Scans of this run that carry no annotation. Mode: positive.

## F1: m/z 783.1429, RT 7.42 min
# Intense
184.0731
# Moderate
764.6412
# Faint
124.9985 / 185.0796 / 598.5728 / 599.4830 / 599.5394 / 602.5747 / 641.5889 / 723.5151 / 723.5612 / 724.5470 / 764.6148 / 765.6329 / 780.5602

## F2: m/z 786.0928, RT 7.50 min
# Intense
184.0728
# Faint
86.0978 / 125.0000 / 185.0740 / 767.6417 / 783.1324

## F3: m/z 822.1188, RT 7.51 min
# Intense
184.0723 / 763.6036 / 810.5972 / 822.1160
# Moderate
762.5751 / 764.6108 / 788.6208
# Faint
125.0007 / 185.0767 / 627.5181 / 627.5422 / 638.5930 / 650.6038 / 681.6005 / 751.5079 / 774.5712 / 808.6346 / 809.6042 / 809.6459 / 811.5912 / 811.6215 / 820.0161

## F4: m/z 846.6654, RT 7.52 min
# Intense
788.6126
# Moderate
184.0731

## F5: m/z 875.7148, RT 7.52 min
# Intense
788.6110
# Moderate
184.0729
# Faint
185.0726 / 576.4942 / 790.6237 / 816.6282 / 817.6078 / 817.6447

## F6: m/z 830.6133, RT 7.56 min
# Intense
184.0721 / 772.6182
# Moderate
771.4918
# Faint
185.0762 / 387.2927 / 444.3168 / 647.4955 / 647.5165 / 668.6193 / 771.5359 / 812.6673

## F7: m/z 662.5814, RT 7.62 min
# Intense
339.2885 / 340.2916 / 341.2946 / 627.5276 / 645.5318
# Moderate
338.2743 / 362.2753 / 363.2827
# Faint
203.1768 / 269.2247 / 270.2301 / 271.2296 / 287.2368 / 288.2415 / 289.2464 / 314.2743 / 315.2776 / 337.2755 / 361.2760 / 388.2920 / 607.3851 / 644.5556

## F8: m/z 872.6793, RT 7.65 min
# Intense
814.6292
# Moderate
184.0728
# Faint
813.5540

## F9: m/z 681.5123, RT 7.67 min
# Intense
608.3910 / 664.4535
# Moderate
496.2675 / 552.3278
# Faint
439.2020 / 440.2031 / 495.2637 / 551.3261 / 607.3867 / 663.4539

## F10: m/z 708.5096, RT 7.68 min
# Intense
663.4475 / 708.5055
# Moderate
495.2639 / 551.3294 / 607.3898
# Faint
88.1129 / 327.0759 / 430.2556 / 439.2076 / 663.5162 / 667.2269 / 667.2540 / 691.5590 / 706.2297

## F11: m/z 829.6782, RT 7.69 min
# Intense
829.6774
# Moderate
184.0723 / 667.6376
# Faint
300.2887 / 646.4760 / 648.6192 / 649.6292 / 666.6359 / 770.4760 / 771.6278 / 811.6685 / 821.6564 / 822.6656 / 827.0419

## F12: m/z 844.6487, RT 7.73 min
# Intense
785.5449 / 786.5977
# Moderate
184.0734
# Faint
146.9839 / 639.5782 / 661.5479 / 784.5730 / 787.6052 / 788.5992 / 788.6342

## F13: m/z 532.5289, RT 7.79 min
# Intense
151.0960 / 532.5250
# Faint
55.0182 / 89.0584 / 133.0801 / 133.0893 / 143.0189 / 147.0669 / 333.3062 / 515.3618 / 515.4140 / 515.4293 / 515.4698 / 515.5009

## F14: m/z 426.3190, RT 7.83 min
# Intense
426.3175
# Moderate
162.9455 / 264.2720
# Faint
86.1009 / 107.0866 / 118.9173 / 180.9525 / 184.0785 / 222.0188 / 294.1952 / 307.2225 / 374.3795 / 391.3531 / 404.3207 / 405.8177 / 417.3030 / 417.3233

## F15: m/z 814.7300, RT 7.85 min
# Intense
184.0722 / 185.0751
# Moderate
796.6736
# Faint
86.0975 / 124.9996 / 812.0869

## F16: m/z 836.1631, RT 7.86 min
# Intense
652.5959 / 776.5908
# Moderate
777.5927
# Faint
653.6021

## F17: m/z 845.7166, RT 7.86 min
# Intense
787.6663
# Moderate
184.0726 / 845.7153
# Faint
787.5892

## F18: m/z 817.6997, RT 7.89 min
# Intense
184.0727 / 759.5659
# Moderate
185.0753 / 186.0781
# Faint
187.0827 / 655.6282 / 655.6582 / 758.5591 / 759.6374 / 799.6886 / 813.6962

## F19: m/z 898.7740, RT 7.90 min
# Intense
898.7666
# Moderate
840.6475
# Faint
86.0959 / 184.0734 / 198.0883 / 813.6571 / 813.6786 / 813.7189 / 827.6961 / 838.6055 / 839.5815 / 839.6282

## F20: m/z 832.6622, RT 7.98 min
# Intense
649.5220 / 773.5081 / 774.6387
# Moderate
184.0736 / 361.2773 / 472.3590 / 630.6265 / 803.1380
# Faint
185.0732 / 387.2881 / 612.6342 / 627.5240 / 649.5710 / 691.6102 / 773.6230 / 829.9766

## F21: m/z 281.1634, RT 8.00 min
# Intense
149.0222 / 150.0260 / 151.0275
# Moderate
207.0907 / 281.1634
# Faint
94.0399 / 121.0305 / 122.0301 / 123.0320 / 205.0915 / 206.0892

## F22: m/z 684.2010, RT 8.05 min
# Intense
684.2010
# Moderate
341.0170 / 429.0880
# Faint
147.0673 / 207.0321 / 221.0835 / 267.0007 / 281.0506 / 295.1017 / 355.0696 / 400.9839 / 415.0324 / 445.1226 / 475.0092 / 489.0558

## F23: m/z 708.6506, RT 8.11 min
# Intense
663.4490 / 708.6466
# Moderate
88.1138 / 495.2579 / 551.3232 / 607.3795 / 663.4703
# Faint
59.0627 / 88.0730 / 429.2426 / 430.2359 / 439.2080 / 495.2744 / 519.3386 / 602.5639 / 607.4086 / 631.5353 / 667.2197 / 667.2523 / 673.5746 / 673.6365 / 690.6386

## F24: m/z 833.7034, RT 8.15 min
# Intense
833.7025
# Moderate
184.0716
# Faint
640.6100 / 650.5233 / 650.5762 / 671.6638 / 764.5900 / 773.5261 / 774.5172 / 774.5738 / 774.6411 / 775.6240 / 775.6525 / 823.6575 / 830.9927

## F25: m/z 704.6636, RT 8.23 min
# Intense
704.6643
# Moderate
184.0729
# Faint
59.0628 / 185.0779 / 264.2668 / 407.3199 / 433.3272 / 599.4993 / 610.5892 / 628.5895 / 628.6185 / 646.6183 / 669.4825 / 669.5513 / 669.6066 / 686.5552 / 687.5861 / 702.3074 / 702.4324

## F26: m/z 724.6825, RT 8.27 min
# Intense
724.6874
# Moderate
664.4573
# Faint
59.0626 / 88.1135 / 165.0872 / 282.2798 / 283.2913 / 361.2782 / 364.2617 / 440.2092 / 496.2648 / 541.4622 / 552.3131 / 552.3423 / 607.3864 / 608.3823 / 608.4072 / 663.4504 / 664.5052 / 665.4769 / 706.4976 / 707.4738

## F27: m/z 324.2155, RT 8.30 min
# Intense
149.0229 / 279.1629 / 324.2176
# Moderate
205.0870
# Faint
57.0736 / 88.1121 / 121.0324 / 201.0439 / 263.9918 / 307.1868 / 307.2034 / 307.2307 / 307.2665

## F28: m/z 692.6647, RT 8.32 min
# Intense
413.2620 / 414.2682 / 692.6663
# Moderate
301.1395 / 302.1410
# Faint
59.0630 / 392.3430 / 577.5032 / 577.5134 / 616.5976 / 657.5620 / 657.5991 / 674.6487 / 675.5424 / 675.5801

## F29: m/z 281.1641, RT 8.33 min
# Intense
149.0220 / 150.0259 / 151.0279
# Moderate
207.0893 / 281.1638
# Faint
66.0428 / 93.0338 / 121.0285 / 122.0320 / 123.0331 / 205.0874 / 206.0862

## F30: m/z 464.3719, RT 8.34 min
# Intense
74.0976 / 464.3699
# Moderate
339.3397
# Faint
223.0643 / 301.1411 / 341.0332 / 343.0129

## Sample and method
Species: Homo sapiens
Time: 12 months
Method: positive mode QTOF
Treatment: subcutaneous leptin
Clinical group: fatty liver disease (NAFLD)
Material: serum
Data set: Metabolomics Workbench ST000677 - GNPS - Nonalcoholic steatohepatitis (NASH) changes with S.Q. Leptin administrations
